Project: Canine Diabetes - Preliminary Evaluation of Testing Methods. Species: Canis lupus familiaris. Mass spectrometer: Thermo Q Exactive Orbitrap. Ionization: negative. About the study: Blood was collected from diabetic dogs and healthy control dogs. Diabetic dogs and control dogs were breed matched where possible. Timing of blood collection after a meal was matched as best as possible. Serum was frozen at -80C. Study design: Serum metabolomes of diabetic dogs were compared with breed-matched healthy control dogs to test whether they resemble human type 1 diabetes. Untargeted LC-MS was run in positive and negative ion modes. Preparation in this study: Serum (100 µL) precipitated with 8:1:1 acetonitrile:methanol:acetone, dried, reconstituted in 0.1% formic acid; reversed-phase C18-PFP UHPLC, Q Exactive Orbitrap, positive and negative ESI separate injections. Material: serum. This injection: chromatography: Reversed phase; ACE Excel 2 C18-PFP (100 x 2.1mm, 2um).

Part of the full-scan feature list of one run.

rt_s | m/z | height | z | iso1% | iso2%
47 | 126.905 | 1.1e7 | - | - | -
47 | 197.808 | 3.6e6 | - | - | -
47 | 195.811 | 2.8e6 | - | - | -
47 | 199.805 | 1.6e6 | - | - | -
47 | 146.947 | 1.4e6 | - | - | -
47 | 160.842 | 1.3e6 | - | - | -
48 | 308.099 | 1.5e6 | - | - | -
48 | 242.043 | 1.3e6 | 1 | 12 | 36
48 | 193.013 | 1.3e7 | 1 | 4 | 32
48 | 152.048 | 5.8e6 | 1 | 6 | 33
48 | 296.062 | 7.8e5 | 1 | 11 | -
48 | 157.037 | 7.6e7 | 1 | 4 | 1
48 | 158.034 | 1.0e6 | - | - | -
49 | 114.031 | 1.6e6 | 1 | 4 | -
49 | 247.032 | 1.1e6 | 1 | 6 | -
49 | 97.004 | 8.4e5 | - | - | -
49 | 206.067 | 1.0e6 | 1 | 8 | -
49 | 178.983 | 8.0e5 | - | - | -
49 | 152.002 | 4.3e6 | 1 | 3 | 4
49 | 162.077 | 2.0e6 | 1 | 7 | -
49 | 191.020 | 4.9e6 | 1 | 7 | -
49 | 129.019 | 2.8e6 | 1 | 6 | -
49 | 149.009 | 1.9e6 | 1 | 6 | 2
49 | 89.991 | 1.1e6 | - | - | -
49 | 174.046 | 8.0e5 | - | - | -
50 | 199.038 | 3.5e7 | 1 | 7 | 33
50 | 207.051 | 3.6e6 | 1 | 9 | -
50 | 282.083 | 1.1e6 | 1 | 11 | -
50 | 207.015 | 8.4e6 | 1 | 8 | -
50 | 209.066 | 2.5e7 | 1 | 8 | -
50 | 200.965 | 3.5e6 | - | - | -
50 | 179.056 | 1.7e7 | 1 | 7 | -
50 | 132.030 | 4.0e6 | 1 | 4 | -
50 | 180.034 | 1.8e6 | 1 | 5 | 4
50 | 228.996 | 1.3e6 | 1 | 7 | -
51 | 110.976 | 6.6e6 | 1 | 1 | 4
51 | 105.019 | 2.7e6 | 1 | 4 | -
51 | 100.004 | 1.2e6 | 1 | 5 | -
51 | 223.024 | 1.3e6 | 1 | 7 | 36
52 | 187.047 | 4.5e6 | 1 | 5 | 1
52 | 277.042 | 1.5e6 | 1 | 8 | -
52 | 269.054 | 1.3e6 | 1 | 10 | 28
52 | 220.939 | 1.2e6 | 1 | 7 | 5
52 | 75.008 | 1.1e6 | 1 | 3 | -
52 | 323.073 | 9.6e5 | 1 | 10 | -
53 | 118.999 | 1.2e6 | 1 | 4 | -
54 | 130.062 | 5.2e6 | 1 | 5 | -
54 | 88.040 | 1.7e6 | 1 | 3 | -
54 | 160.061 | 1.2e6 | 1 | 6 | -
54 | 178.984 | 9.8e5 | 1 | 6 | 2
54 | 274.104 | 1.1e6 | 1 | 13 | 2
55 | 188.104 | 2.6e6 | 1 | 9 | -
55 | 149.045 | 1.2e7 | 1 | 5 | 1
55 | 157.037 | 5.2e6 | 1 | 4 | -
55 | 277.042 | 1.2e6 | 1 | 9 | -
55 | 103.003 | 1.2e6 | 1 | 4 | -
56 | 182.046 | 1.6e6 | 1 | 9 | -
56 | 196.074 | 2.3e6 | 1 | 8 | 33
56 | 250.093 | 5.6e6 | 1 | 10 | 2
56 | 340.088 | 3.9e6 | 1 | 13 | -
56 | 146.082 | 3.5e6 | 1 | 6 | -
57 | 206.103 | 9.9e6 | 1 | 9 | 1
57 | 501.194 | 9.7e5 | 1 | 20 | 6
57 | 119.035 | 1.4e7 | 1 | 5 | -
57 | 226.996 | 8.1e5 | 1 | 8 | -
57 | 155.046 | 1.7e6 | 1 | 8 | -
57 | 281.015 | 1.2e6 | 1 | 11 | 3
58 | 166.018 | 6.0e6 | 1 | 4 | 5
58 | 173.093 | 9.2e6 | 1 | 7 | 1
59 | 196.028 | 1.2e6 | 1 | 6 | 5
60 | 264.830 | 1.0e6 | 1 | 7 | 42
60 | 287.836 | 3.3e6 | 1 | 9 | 20
61 | 173.057 | 1.0e6 | 1 | 7 | -
63 | 144.030 | 1.3e6 | - | - | -
63 | 133.014 | 5.0e6 | 1 | 5 | 1
64 | 146.046 | 1.7e6 | 1 | 6 | 1
65 | 124.991 | 3.3e7 | 1 | 2 | 4
66 | 174.956 | 1.0e6 | 1 | 4 | -
67 | 168.981 | 9.5e5 | 1 | 3 | 4
67 | 220.939 | 3.2e6 | 1 | 7 | -
67 | 116.072 | 8.8e5 | - | - | -
68 | 112.986 | 1.4e7 | 1 | 2 | 1
68 | 119.035 | 7.5e6 | 1 | 5 | 1
70 | 169.062 | 1.4e6 | 1 | 7 | -
70 | 116.035 | 1.8e6 | - | - | -
71 | 89.045 | 9.3e5 | - | - | -
72 | 201.002 | 1.4e6 | - | - | -
72 | 88.988 | 6.4e7 | - | - | -
73 | 146.082 | 1.7e6 | 1 | 7 | -
73 | 224.023 | 1.4e6 | 1 | 10 | 3
73 | 89.024 | 4.3e8 | 1 | 3 | 1
73 | 133.014 | 1.9e7 | 1 | 5 | 1
73 | 187.042 | 1.0e7 | 1 | 7 | 1
73 | 186.045 | 2.5e6 | - | - | -
73 | 149.009 | 1.4e6 | - | - | -
73 | 177.040 | 1.3e6 | 1 | 11 | -
73 | 263.008 | 1.2e6 | 1 | 9 | -
73 | 201.038 | 5.6e6 | 1 | 7 | -
73 | 87.008 | 3.7e6 | 1 | 4 | -
73 | 131.046 | 2.4e6 | 1 | 4 | -
73 | 157.012 | 1.9e6 | - | - | -
74 | 119.035 | 4.3e6 | 1 | 5 | -
75 | 178.054 | 1.9e6 | - | - | -
76 | 133.051 | 1.3e6 | 1 | 5 | 1
76 | 187.072 | 9.1e6 | 1 | 8 | 1
77 | 254.981 | 6.8e6 | 1 | 7 | 4
79 | 178.054 | 2.3e6 | - | - | -
83 | 133.051 | 9.9e5 | 1 | 6 | -
83 | 148.044 | 7.2e6 | 1 | 5 | 4
84 | 216.031 | 1.0e6 | 1 | 8 | 5
85 | 243.062 | 6.5e6 | 1 | 10 | 2
85 | 333.057 | 1.7e6 | 1 | 12 | 2
85 | 174.041 | 8.1e5 | - | - | -
91 | 147.030 | 1.7e6 | 1 | 5 | 1
93 | 174.956 | 1.7e6 | 1 | 4 | -
93 | 591.190 | 8.5e5 | 1 | 24 | 8
93 | 272.089 | 1.4e7 | 1 | 11 | 2
93 | 318.094 | 1.3e7 | 1 | 12 | 2
93 | 362.084 | 7.5e6 | 1 | 14 | 3
93 | 308.065 | 3.4e6 | 1 | 11 | 32
93 | 370.056 | 2.8e6 | 1 | 13 | 5
93 | 133.051 | 8.6e5 | - | - | -
93 | 346.089 | 7.8e5 | 1 | 14 | -
95 | 139.051 | 1.0e6 | - | - | -
97 | 129.019 | 6.9e6 | 1 | 6 | 1
103 | 96.960 | 1.0e7 | - | - | -
104 | 160.061 | 1.2e6 | 1 | 6 | 1
104 | 208.937 | 1.1e6 | - | - | -
106 | 83.025 | 1.3e6 | 1 | 4 | -
107 | 128.035 | 2.1e7 | 1 | 6 | 1
107 | 264.988 | 1.4e6 | - | - | -
108 | 167.021 | 1.3e7 | 1 | 6 | 1
108 | 257.016 | 2.4e6 | 1 | 8 | 2
112 | 130.051 | 1.2e6 | 1 | 7 | -
113 | 191.020 | 9.5e6 | 1 | 7 | -
115 | 151.007 | 1.3e6 | 1 | 5 | -
118 | 89.024 | 8.7e5 | - | - | -
118 | 153.067 | 1.4e6 | 1 | 9 | -
119 | 135.031 | 5.4e6 | 1 | 6 | -
121 | 117.019 | 1.5e6 | - | - | -
124 | 139.007 | 3.7e7 | 1 | 3 | 5
126 | 103.040 | 4.7e6 | 1 | 5 | 1
127 | 346.089 | 9.1e5 | 1 | 14 | 3
127 | 302.099 | 1.7e6 | 1 | 13 | 2
127 | 256.094 | 9.6e5 | 1 | 12 | -
128 | 89.024 | 7.7e5 | - | - | -
132 | 130.051 | 3.1e6 | 1 | 5 | -
136 | 117.019 | 1.4e7 | 1 | 5 | 1
138 | 147.030 | 1.0e6 | 1 | 6 | -
139 | 229.069 | 1.2e6 | 1 | 9 | -
139 | 103.040 | 4.4e7 | 1 | 5 | -
139 | 171.027 | 1.5e6 | 1 | 6 | 1
139 | 215.017 | 8.6e5 | 1 | 8 | -
147 | 151.026 | 2.9e6 | - | - | -
148 | 220.939 | 3.0e6 | 1 | 6 | -
149 | 189.040 | 9.1e6 | 1 | 8 | -
170 | 167.046 | 1.4e6 | 1 | 8 | -
178 | 161.045 | 1.5e6 | - | - | -
181 | 167.035 | 2.2e6 | 1 | 9 | 1
201 | 110.970 | 1.6e6 | - | - | -
202 | 248.054 | 8.6e5 | 1 | 12 | -
202 | 383.122 | 7.9e5 | 1 | 21 | 3
202 | 116.983 | 7.9e6 | - | - | -
202 | 180.067 | 4.6e6 | 1 | 10 | 1
205 | 89.991 | 1.3e6 | - | - | -
212 | 179.038 | 1.6e6 | - | - | -
224 | 162.059 | 1.5e6 | - | - | -
237 | 79.957 | 8.4e5 | - | - | -
238 | 189.990 | 8.5e6 | 1 | 16 | -
238 | 204.981 | 1.3e6 | - | - | -
238 | 79.957 | 9.3e5 | - | - | -
239 | 188.986 | 1.3e8 | - | - | -
239 | 187.979 | 4.7e6 | - | - | -
239 | 378.980 | 1.3e6 | 1 | 16 | -
239 | 256.974 | 1.5e6 | 1 | 9 | 5
239 | 197.808 | 1.4e6 | - | - | -
239 | 195.811 | 1.1e6 | - | - | -
239 | 79.957 | 9.2e5 | - | - | -
240 | 109.029 | 1.1e6 | - | - | -
240 | 190.982 | 5.7e6 | - | - | -
240 | 400.961 | 2.9e6 | - | - | -
240 | 300.963 | 2.2e6 | 1 | 11 | 4
241 | 153.023 | 1.8e6 | - | - | -
242 | 424.038 | 1.1e6 | 1 | 19 | -
244 | 117.056 | 1.0e6 | - | - | -
267 | 306.925 | 1.2e6 | - | - | -
276 | 156.975 | 8.1e5 | - | - | -
278 | 89.991 | 1.3e6 | - | - | -
301 | 89.991 | 1.4e6 | - | - | -
325 | 153.023 | 8.9e5 | - | - | -
336 | 220.065 | 1.3e6 | - | - | -
340 | 312.095 | 9.1e5 | 1 | 14 | -
350 | 220.065 | 2.4e6 | 1 | 9 | 5
356 | 153.023 | 2.9e6 | 1 | 5 | -
357 | 117.056 | 8.0e6 | 1 | 6 | -
366 | 267.073 | 2.6e7 | 1 | 11 | 1
366 | 357.069 | 4.0e6 | 1 | 15 | 2
366 | 535.154 | 1.8e6 | 1 | 25 | 6
366 | 303.050 | 1.4e6 | 1 | 11 | 33
366 | 335.061 | 1.4e6 | 1 | 14 | 2
374 | 100.004 | 1.8e6 | - | - | -
374 | 72.993 | 8.7e5 | - | - | -
374 | 282.084 | 3.4e6 | 1 | 12 | 1
374 | 372.079 | 8.8e5 | 1 | 16 | 3
374 | 328.090 | 7.7e5 | 1 | 13 | -
375 | 164.072 | 7.3e6 | 1 | 10 | -
375 | 220.939 | 2.1e6 | - | - | -
375 | 232.059 | 1.2e6 | - | - | -
375 | 218.997 | 8.7e6 | - | - | -
381 | 300.084 | 6.4e6 | 1 | 12 | 2
381 | 290.055 | 1.0e6 | 1 | 11 | 31
381 | 254.078 | 8.1e5 | 1 | 11 | -
385 | 161.046 | 2.0e6 | 1 | 6 | 1
385 | 220.065 | 9.6e5 | 1 | 9 | 4
389 | 85.004 | 1.5e6 | 1 | 3 | -
389 | 88.004 | 8.5e5 | - | - | -
390 | 207.077 | 1.4e6 | 1 | 11 | 1
398 | 218.103 | 2.0e6 | 1 | 10 | 1
398 | 169.098 | 8.5e5 | 1 | 8 | -
405 | 144.067 | 9.7e5 | 1 | 7 | -
408 | 218.997 | 5.9e6 | 1 | 7 | 4
411 | 129.056 | 1.9e7 | 1 | 7 | 1
411 | 261.134 | 7.4e6 | 1 | 14 | -
411 | 175.061 | 3.2e6 | 1 | 8 | -
411 | 197.043 | 9.1e5 | 1 | 6 | 2
413 | 249.063 | 1.3e6 | 1 | 10 | -
413 | 380.156 | 1.3e6 | 1 | 16 | 4
415 | 193.054 | 7.8e5 | 1 | 11 | 5
417 | 181.051 | 1.3e6 | 1 | 10 | 1
417 | 176.039 | 8.2e5 | 1 | 9 | 5
420 | 158.082 | 9.6e5 | 1 | 8 | -
420 | 188.986 | 4.3e6 | 1 | 6 | 1
423 | 145.051 | 1.8e6 | 1 | 7 | 1
424 | 306.119 | 1.5e6 | 1 | 13 | 2
425 | 208.061 | 2.7e6 | 1 | 11 | 1
426 | 158.082 | 2.6e6 | 1 | 8 | 1
428 | 176.075 | 1.5e6 | 1 | 8 | 4
428 | 165.023 | 8.2e5 | 1 | 8 | -
431 | 83.025 | 9.8e5 | - | - | -
431 | 234.080 | 2.6e6 | 1 | 10 | 4
434 | 217.017 | 4.8e7 | 1 | 9 | 4
434 | 160.842 | 1.5e6 | - | - | -
434 | 162.839 | 1.5e6 | 1 | 2 | 33
434 | 285.005 | 2.0e6 | 1 | 11 | 3
434 | 313.057 | 7.8e5 | 1 | 16 | 4
435 | 132.868 | 1.5e6 | - | - | -
436 | 134.865 | 1.5e6 | - | - | -
436 | 190.054 | 2.5e6 | 1 | 9 | 5
440 | 259.130 | 9.7e5 | 1 | 12 | -
440 | 216.981 | 8.2e5 | 1 | 9 | -
441 | 392.048 | 8.5e5 | - | - | -
441 | 172.991 | 1.7e8 | 1 | 7 | 4
441 | 160.842 | 3.8e6 | - | - | -
441 | 368.972 | 2.3e6 | 1 | 16 | 9
441 | 240.979 | 2.3e6 | - | - | -
441 | 93.034 | 2.2e6 | 1 | 7 | -
442 | 162.839 | 3.6e6 | - | - | -
442 | 197.808 | 1.4e6 | - | - | -
442 | 195.811 | 1.2e6 | 1 | 4 | -
442 | 164.836 | 1.2e6 | - | - | -
442 | 302.949 | 9.4e5 | - | - | -
444 | 175.061 | 1.9e6 | 1 | 8 | -
445 | 238.018 | 1.1e7 | 1 | 11 | 4
445 | 96.960 | 3.5e6 | - | - | -
446 | 129.056 | 4.0e7 | 1 | 7 | 1
446 | 190.054 | 4.2e6 | 1 | 8 | 4
446 | 197.043 | 1.4e6 | 1 | 8 | -
446 | 261.134 | 4.1e6 | 1 | 14 | 2
446 | 131.071 | 2.2e6 | 1 | 6 | -
446 | 332.150 | 8.7e5 | 1 | 20 | 3
448 | 181.051 | 1.9e7 | 1 | 10 | 1
448 | 249.038 | 1.3e6 | 1 | 10 | 2
450 | 174.956 | 3.6e6 | - | - | -
451 | 227.104 | 7.6e5 | 1 | 11 | 2
451 | 216.066 | 2.8e6 | 1 | 12 | 1
451 | 262.072 | 1.1e6 | 1 | 14 | 2
451 | 435.156 | 8.1e5 | 1 | 28 | 5
451 | 172.077 | 1.6e6 | 1 | 13 | -
452 | 230.997 | 9.6e5 | 1 | 9 | 4
453 | 245.990 | 9.0e5 | - | - | -
454 | 174.056 | 4.0e6 | 1 | 11 | 1
455 | 222.077 | 1.4e6 | 1 | 11 | 1
455 | 246.992 | 9.8e5 | 1 | 9 | 5
456 | 131.071 | 1.0e6 | 1 | 7 | -
456 | 129.056 | 1.2e7 | 1 | 7 | 1
456 | 156.067 | 2.2e6 | 1 | 8 | -
457 | 227.104 | 3.9e6 | 1 | 10 | 1
457 | 311.074 | 3.3e6 | - | - | -
457 | 259.969 | 1.4e6 | 1 | 8 | 9
457 | 271.070 | 7.2e6 | 1 | 13 | 2
457 | 206.101 | 6.3e6 | 1 | 15 | 1
457 | 230.103 | 1.9e6 | 1 | 11 | 1
457 | 410.191 | 1.6e6 | 1 | 33 | 6
457 | 203.083 | 7.9e7 | 1 | 12 | 1
457 | 407.172 | 1.1e7 | 1 | 25 | 4
457 | 249.088 | 1.3e6 | 1 | 13 | -
457 | 491.125 | 8.5e5 | 1 | 26 | 5
458 | 429.154 | 3.8e6 | 1 | 25 | 4
458 | 181.000 | 7.8e5 | 1 | 5 | 8
458 | 333.040 | 7.6e5 | 1 | 16 | -
459 | 312.073 | 1.2e6 | 1 | 17 | -
459 | 238.018 | 5.0e6 | 1 | 12 | 4
461 | 188.035 | 1.6e7 | 1 | 11 | 1
461 | 144.045 | 1.6e6 | - | - | -
461 | 256.023 | 9.1e5 | 1 | 12 | -
465 | 292.086 | 2.2e6 | 1 | 12 | 4
468 | 167.038 | 1.9e7 | 1 | 5 | 4
468 | 203.002 | 2.5e6 | 1 | 8 | 4
468 | 131.071 | 1.8e6 | 1 | 7 | 1
470 | 305.033 | 8.2e5 | 1 | 12 | 3
471 | 159.066 | 8.5e5 | 1 | 7 | -
473 | 158.082 | 1.1e6 | 1 | 7 | -
473 | 212.002 | 8.4e5 | 1 | 9 | 5
474 | 229.959 | 1.7e6 | 1 | 6 | 9
475 | 206.046 | 1.8e6 | 1 | 13 | 1
475 | 137.024 | 8.5e5 | 1 | 6 | -
479 | 222.026 | 1.4e6 | 1 | 7 | 8
479 | 131.071 | 8.9e6 | 1 | 6 | 1
482 | 275.023 | 2.4e6 | 1 | 12 | 4
483 | 172.098 | 6.8e6 | 1 | 8 | 1
486 | 158.082 | 3.2e6 | 1 | 8 | 1
486 | 215.083 | 8.5e6 | 1 | 13 | 1
486 | 283.070 | 1.2e6 | 1 | 15 | 2
489 | 215.002 | 2.4e6 | 1 | 9 | 4
490 | 165.019 | 9.7e5 | 1 | 9 | -
490 | 306.101 | 8.7e5 | 1 | 14 | 4
491 | 163.043 | 1.6e7 | 1 | 6 | 4
491 | 231.031 | 1.2e6 | 1 | 8 | 5
494 | 172.098 | 4.7e7 | 1 | 9 | 1
494 | 240.085 | 2.5e6 | 1 | 10 | 2
494 | 130.087 | 1.3e6 | 1 | 7 | -
494 | 273.007 | 1.5e6 | 1 | 12 | 4
495 | 212.002 | 1.3e7 | 1 | 9 | 4
496 | 160.842 | 8.3e5 | - | - | -
496 | 192.067 | 1.3e7 | 1 | 11 | 1
496 | 260.054 | 1.0e6 | 1 | 12 | 2
497 | 230.997 | 1.4e6 | 1 | 9 | 4
501 | 245.012 | 1.4e6 | 1 | 10 | 4
502 | 225.113 | 8.8e5 | 1 | 13 | 1
507 | 190.051 | 1.0e6 | 1 | 11 | -
507 | 262.028 | 7.8e5 | 1 | 12 | -
507 | 204.070 | 1.6e8 | 1 | 9 | 4
507 | 409.147 | 1.0e7 | 1 | 19 | 9
507 | 75.027 | 4.2e6 | 1 | 3 | 4
507 | 431.129 | 3.3e6 | 1 | 23 | 9
507 | 84.045 | 1.5e6 | 1 | 6 | -
507 | 240.047 | 9.2e5 | 1 | 11 | 40
507 | 334.028 | 1.1e6 | - | - | -
507 | 272.057 | 4.3e6 | - | - | -
507 | 88.988 | 1.2e6 | - | - | -
509 | 268.065 | 2.0e6 | 1 | 13 | 4
509 | 537.197 | 8.6e5 | 1 | 31 | 7
510 | 165.056 | 8.2e6 | 1 | 10 | 1
510 | 160.842 | 1.8e6 | 1 | 3 | 88
511 | 232.082 | 4.8e7 | 1 | 10 | 2
511 | 158.009 | 7.1e6 | 1 | 6 | 1
511 | 300.070 | 2.1e6 | 1 | 11 | 2
513 | 151.040 | 1.6e6 | 1 | 9 | -
513 | 173.082 | 4.5e6 | 1 | 9 | 1
514 | 212.979 | 8.0e5 | 1 | 4 | -
514 | 168.989 | 7.6e5 | - | - | -
516 | 249.088 | 1.1e6 | 1 | 13 | 2
518 | 209.045 | 8.3e5 | 1 | 11 | 1
519 | 174.956 | 4.7e6 | - | - | -
520 | 187.007 | 1.2e7 | 1 | 7 | 4
520 | 192.066 | 1.4e6 | 1 | 11 | 1
524 | 233.043 | 7.6e5 | 1 | 11 | -
524 | 165.056 | 1.2e7 | 1 | 10 | 1
525 | 171.066 | 1.3e6 | 1 | 8 | -
525 | 425.034 | 1.0e6 | - | - | -
525 | 330.980 | 8.0e5 | - | - | -
525 | 201.023 | 8.7e7 | 1 | 9 | 4
525 | 269.010 | 2.9e6 | 1 | 11 | 4
525 | 160.842 | 2.0e6 | 1 | 3 | 96
525 | 96.959 | 1.0e6 | - | - | -
526 | 206.082 | 5.2e6 | 1 | 12 | 1
527 | 279.044 | 1.8e6 | 1 | 19 | 4
528 | 230.997 | 5.7e6 | 1 | 9 | 4
532 | 231.077 | 8.9e6 | 1 | 13 | 1
532 | 299.065 | 8.3e5 | 1 | 15 | 2
534 | 236.093 | 7.6e5 | 1 | 13 | -
534 | 153.019 | 1.4e6 | 1 | 8 | -
535 | 351.156 | 1.5e6 | 1 | 19 | 3
536 | 159.066 | 1.9e6 | 1 | 8 | 1
536 | 115.076 | 1.8e6 | 1 | 7 | -
544 | 176.072 | 2.0e7 | 1 | 11 | 1
544 | 244.059 | 1.9e6 | 1 | 13 | 1
545 | 145.087 | 2.0e6 | 1 | 7 | 1
549 | 231.077 | 1.1e6 | 1 | 13 | -
551 | 514.284 | 8.9e5 | 1 | 31 | 8
552 | 245.093 | 5.6e6 | 1 | 15 | 1
552 | 160.842 | 1.1e6 | 1 | 3 | 94
552 | 240.033 | 3.1e7 | 1 | 11 | 4
552 | 308.021 | 1.9e6 | 1 | 14 | 4
552 | 350.151 | 1.9e6 | 1 | 23 | 3
553 | 187.097 | 1.0e7 | 1 | 9 | 1
553 | 209.079 | 8.3e5 | 1 | 9 | -
554 | 204.066 | 2.5e7 | 1 | 12 | 1
554 | 272.054 | 1.9e6 | 1 | 15 | 2
555 | 218.979 | 1.1e6 | 1 | 8 | 9
